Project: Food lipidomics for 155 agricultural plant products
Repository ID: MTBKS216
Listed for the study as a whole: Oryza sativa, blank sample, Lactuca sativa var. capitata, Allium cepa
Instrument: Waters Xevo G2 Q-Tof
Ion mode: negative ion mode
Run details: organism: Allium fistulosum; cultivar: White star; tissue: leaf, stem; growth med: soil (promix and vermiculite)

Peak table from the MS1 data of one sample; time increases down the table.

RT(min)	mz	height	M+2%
6.27	787.6005	4.2e2	-
6.27	225.7950	2.7e2	-
6.27	219.8491	4.1e2	-
6.27	693.4503	3.8e2	-
6.27	570.3474	2.0e2	-
6.28	697.4821	4.2e2	-
6.28	477.4734	4.1e2	-
6.28	584.4999	3.7e2	-
6.28	802.5752	3.0e2	-
6.29	144.8808	7.1e2	-
6.29	842.5929	3.4e2	-
6.30	1057.7462	4.8e2	-
6.30	873.6715	4.3e2	-
6.32	322.7169	3.8e2	-
6.33	531.4110	4.0e2	-
6.33	1057.7648	3.9e2	-
6.33	101.9324	3.2e2	-
6.33	904.6741	2.8e2	-
6.33	160.8437	2.7e2	-
6.33	711.6603	2.2e2	-
6.34	718.6299	3.2e2	-
6.34	1190.8028	2.8e2	-
6.34	842.6402	2.6e2	-
6.35	746.6538	7.6e2	-
6.35	691.4273	7.2e2	-
6.35	903.6712	3.0e2	-
6.35	774.6624	2.7e2	-
6.35	195.8089	7.5e2	-
6.35	748.6399	6.7e2	-
6.35	710.6727	5.3e2	-
6.35	142.8840	4.8e2	-
6.35	778.6203	2.9e2	-
6.35	765.6158	2.1e2	-
6.35	769.4271	2.0e2	-
6.35	631.5514	8.0e2	-
6.35	747.6338	4.9e2	-
6.35	744.6468	2.9e2	-
6.35	938.5128	2.2e2	-
6.35	939.5420	1.9e2	-
6.36	773.6563	8.2e2	-
6.36	937.5247	4.9e2	-
6.36	938.5516	3.9e2	-
6.36	1442.9238	3.4e2	-
6.36	257.8140	3.0e2	-
6.36	612.2937	2.5e2	-
6.36	162.8389	2.0e2	-
6.36	630.5536	8.4e2	-
6.36	773.6703	5.8e2	-
6.36	670.4588	4.4e2	-
6.36	762.6054	2.6e2	-
6.37	871.6354	5.8e2	-
6.37	776.6799	2.5e2	-
6.37	1200.8483	7.7e2	-
6.37	1441.9167	4.1e2	-
6.37	101.9355	3.0e2	-
6.37	221.8432	4.6e2	-
6.37	747.6516	3.8e2	-
6.37	902.6763	3.4e2	-
6.37	453.4601	2.6e2	-
6.37	856.6045	2.2e2	-
6.38	887.6920	3.4e2	-
6.38	791.6276	2.3e2	-
6.38	320.7171	5.9e2	-
6.38	764.6062	4.3e2	-
6.38	694.4471	2.8e2	-
6.38	106.0403	2.7e2	-
6.39	873.6839	7.2e2	-
6.39	257.8189	2.3e2	-
6.39	937.5388	6.4e2	-
6.39	777.6769	3.5e2	-
6.39	123.0569	3.2e2	-
6.39	875.6861	2.4e2	-
6.39	130.0387	2.3e2	-
6.39	876.6693	2.1e2	-
6.40	886.6721	3.6e2	-
6.40	1200.8357	3.2e2	-
6.40	827.6397	2.7e2	-
6.40	324.7111	2.0e2	-
6.40	693.4501	4.6e2	-
6.40	261.8933	2.2e2	-
6.40	903.6916	2.0e2	-
6.40	731.6332	5.3e2	-
6.40	485.2799	3.2e2	-
6.41	874.6827	4.7e2	-
6.41	777.6844	3.0e2	-
6.41	195.8096	5.7e2	-
6.41	698.4863	3.5e2	-
6.42	697.4864	3.8e2	-
6.42	696.4745	3.7e2	-
6.43	790.6343	5.3e2	-
6.43	693.4581	4.8e2	-
6.43	162.8376	2.3e2	-
6.44	853.6463	7.2e2	-
6.44	691.4260	3.4e2	-
6.44	134.8916	3.0e2	-
6.44	632.5598	2.6e2	-
6.44	791.4014	3.7e2	-
6.44	101.9322	2.6e2	-
6.44	1442.8919	2.6e2	-
6.45	826.6365	5.7e2	-
